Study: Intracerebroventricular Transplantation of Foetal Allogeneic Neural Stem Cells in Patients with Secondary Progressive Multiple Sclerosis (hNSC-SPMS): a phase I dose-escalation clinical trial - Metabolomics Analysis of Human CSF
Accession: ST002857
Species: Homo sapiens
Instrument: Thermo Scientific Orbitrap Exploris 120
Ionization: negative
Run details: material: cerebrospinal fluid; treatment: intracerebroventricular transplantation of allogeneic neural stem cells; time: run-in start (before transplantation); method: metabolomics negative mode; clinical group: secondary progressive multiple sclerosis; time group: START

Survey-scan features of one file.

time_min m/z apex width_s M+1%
1.83 157.0691 1.1e5 3 -
1.83 206.0822 1.0e5 1 -
1.83 207.0513 9.9e4 2 -
1.83 215.0331 8.3e4 2 -
1.83 197.1183 8.2e4 4 -
1.83 315.1813 1.4e6 1 19
1.83 185.0819 1.5e5 3 -
1.83 303.1449 1.1e5 2 -
1.83 93.0013 1.0e5 4 -
1.83 219.0877 9.4e4 2 -
1.83 235.1008 8.6e4 4 -
1.83 307.0526 7.2e4 5 -
1.84 167.0201 1.1e6 1 -
1.84 285.1344 8.0e5 1 -
1.84 230.1398 7.2e5 1 -
1.84 262.1660 3.2e5 1 -
1.84 101.0244 3.1e5 8 -
1.84 170.1186 2.3e5 1 -
1.84 91.0220 1.4e5 1 -
1.84 73.0295 1.0e5 72 -
1.84 209.0820 9.6e4 2 -
1.84 525.2194 6.7e4 1 -
1.84 228.0409 4.3e5 1 -
1.84 237.0441 1.2e5 2 -
1.84 94.9806 1.2e5 3 -
1.84 96.9601 1.1e5 17 -
1.84 253.1079 1.0e5 2 -
1.84 331.1400 6.7e4 3 -
1.85 243.1601 1.2e6 1 -
1.85 103.0401 3.1e5 25 -
1.85 249.1529 2.3e5 1 -
1.85 211.0612 1.4e5 1 -
1.85 175.0796 1.4e5 4 -
1.85 162.0561 1.0e5 1 -
1.85 231.0876 8.0e4 2 -
1.85 163.0765 7.0e4 3 -
1.85 225.0076 3.0e5 1 -
1.85 300.0435 2.8e5 4 -
1.85 201.1132 2.4e5 1 -
1.85 91.0220 1.8e5 4 -
1.85 267.0725 1.7e5 5 -
1.85 211.1339 1.2e5 3 -
1.85 321.0684 1.1e5 6 -
1.85 303.1813 1.0e5 1 -
1.85 241.1080 1.0e5 2 -
1.85 223.1007 7.9e4 5 -
1.85 508.1216 7.7e4 4 -
1.86 185.1183 9.1e5 1 13
1.86 117.9287 4.6e5 5 -
1.86 353.0316 1.8e5 4 -
1.86 377.0760 9.0e4 4 -
1.86 122.0247 7.3e4 3 -
1.86 159.9392 7.2e4 9 -
1.86 325.1480 6.9e4 2 -
1.86 175.0616 5.4e5 1 -
1.86 162.0197 1.9e5 1 -
1.86 160.9355 1.7e5 21 -
1.86 115.0401 1.5e5 42 -
1.86 87.0088 1.5e5 35 -
1.86 297.1343 1.2e5 1 -
1.86 356.0162 1.0e5 5 -
1.86 363.0604 8.7e4 3 -
1.86 340.0024 8.1e4 5 -
1.86 223.0202 7.7e4 6 -
1.87 447.1343 1.3e6 1 21
1.87 153.0557 1.8e5 1 -
1.87 267.1602 1.2e5 2 -
1.87 136.8632 9.0e4 2 -
1.87 357.1555 7.5e4 3 -
1.87 149.0096 3.1e5 1 -
1.87 302.0733 3.1e5 6 -
1.87 201.1496 2.9e5 2 15
1.87 345.0499 1.7e5 9 -
1.87 377.0217 1.5e5 5 -
1.87 281.0882 1.5e5 5 -
1.87 522.1376 1.1e5 16 -
1.87 222.0666 9.0e4 3 -
1.87 339.1635 8.0e4 2 -
1.87 249.1165 7.2e4 3 -
1.87 291.1449 7.2e4 2 -
1.87 367.0318 7.1e4 4 -
1.87 207.1058 8.5e5 3 -
1.87 507.1215 1.9e5 11 -
1.87 355.0285 8.5e4 4 -
1.87 277.0753 7.3e4 1 -
1.88 300.0983 7.7e5 6 27
1.88 286.0826 5.3e5 6 19
1.88 339.0028 3.5e5 5 -
1.88 324.1793 2.6e5 1 16
1.88 310.1636 2.4e5 2 -
1.88 482.2612 2.1e5 1 -
1.88 255.1602 1.4e5 6 -
1.88 338.0602 1.2e5 6 -
1.88 279.0482 1.1e5 5 -
1.88 141.0921 1.1e5 2 -
1.88 278.1528 9.3e4 1 -
1.88 381.0474 8.7e4 5 -
1.88 82.9542 7.1e4 9 -
1.88 403.2340 6.4e4 2 -
1.88 113.0608 6.4e4 4 -
1.88 129.0921 8.8e5 1 -
1.88 121.0295 6.4e5 2 -
1.88 225.0076 6.1e5 2 -
1.88 297.0751 5.5e5 1 -
1.88 443.1415 5.5e5 5 23
1.88 276.0538 3.4e5 6 -
1.88 262.0979 3.4e5 1 -
1.88 278.0507 1.4e5 5 -
1.88 327.1636 1.4e5 2 -
1.88 322.1187 1.2e5 1 -
1.88 237.1167 1.1e5 1 -
1.88 264.1580 1.1e5 1 -
1.88 297.0652 1.1e5 8 -
1.88 355.0185 1.1e5 5 -
1.88 343.1249 7.2e4 4 -
1.89 221.0671 8.4e5 6 9
1.89 253.1445 3.7e5 2 20
1.89 587.3073 1.7e5 1 -
1.89 209.1547 1.1e5 1 -
1.89 335.0212 9.3e4 8 -
1.89 233.0457 7.5e4 2 -
1.89 329.1094 6.6e4 6 -
1.89 225.1496 3.3e5 1 -
1.89 320.1901 1.6e5 1 -
1.90 243.1602 3.1e5 1 -
1.90 199.1340 2.7e5 6 -
1.90 194.9058 2.3e5 6 -
1.90 187.0099 2.2e5 3 -
1.90 136.8631 1.6e5 3 -
1.90 136.0166 3.0e5 1 -
1.90 445.0847 9.1e4 8 -
1.90 295.1372 9.0e4 1 -
1.90 317.1607 6.8e4 6 -
1.91 135.0452 3.8e5 3 -
1.91 218.0822 2.8e5 1 -
1.91 102.9568 1.6e5 10 -
1.91 116.9725 1.4e5 7 -
1.91 267.1239 1.1e5 2 -
1.91 209.0044 7.9e4 6 -
1.91 104.9539 6.7e4 2 -
1.91 182.9886 2.8e5 2 -
1.91 283.1374 1.5e5 1 -
1.91 341.1794 7.8e4 4 -
1.91 305.1607 7.5e4 4 -
1.91 99.0452 6.8e4 5 -
1.92 279.0126 1.0e6 1 -
1.92 301.0057 8.2e5 1 -
1.92 301.0601 6.9e5 1 -
1.92 278.0151 3.8e5 1 -
1.92 288.0438 3.5e5 3 -
1.92 101.0244 3.0e5 12 -
1.92 315.0577 2.0e5 2 -
1.92 375.0244 1.5e5 2 -
1.92 171.1391 9.5e4 24 -
1.92 313.1657 7.1e4 6 -
1.92 174.8871 6.7e4 1 -
1.92 91.0220 4.6e5 1 -
1.92 317.1969 1.4e5 1 -
1.92 142.9752 1.3e5 2 -
1.92 119.9470 1.3e5 5 -
1.92 92.9280 1.3e5 7 -
1.92 238.1018 1.2e5 8 -
1.92 124.0404 7.9e4 19 -
1.92 150.0092 1.1e6 1 -
1.92 212.0459 6.2e5 1 -
1.92 353.0136 4.6e5 2 27
1.92 309.1381 3.7e5 1 -
1.92 114.9341 3.6e5 9 -
1.92 201.0176 2.2e5 1 -
1.92 74.9908 2.0e5 2 -
1.92 463.1126 1.7e5 4 -
1.92 143.0714 1.4e5 14 -
1.92 112.0517 9.1e4 3 -
1.92 94.9251 8.9e4 13 -
1.92 181.0870 8.2e4 8 -
1.92 377.0036 7.3e4 3 -
1.93 156.9909 2.4e5 11 -
1.93 235.1191 2.3e5 1 -
1.93 167.0201 1.4e5 3 -
1.93 315.1450 9.9e4 3 -
1.93 215.0328 8.9e4 11 -
1.93 251.1289 7.7e4 6 -
1.93 262.0979 7.7e5 1 -
1.93 307.1586 6.5e5 1 -
1.93 237.0620 5.8e5 1 -
1.93 359.0655 4.8e5 8 -
1.93 329.1970 2.5e5 2 -
1.93 309.1531 1.7e5 2 -
1.93 193.0870 9.5e4 3 -
1.93 167.8361 9.0e4 1 -
1.94 181.0358 5.9e5 1 -
1.94 227.0412 4.4e5 1 -
1.94 313.1145 2.1e5 9 -
1.94 169.0870 1.9e5 2 -
1.94 177.0407 1.9e5 1 -
1.94 266.1472 1.4e5 1 -
1.94 358.9931 1.4e5 3 -
1.94 271.1550 1.3e5 4 -
1.94 375.1661 1.0e5 2 -
1.94 375.2753 8.6e4 11 -
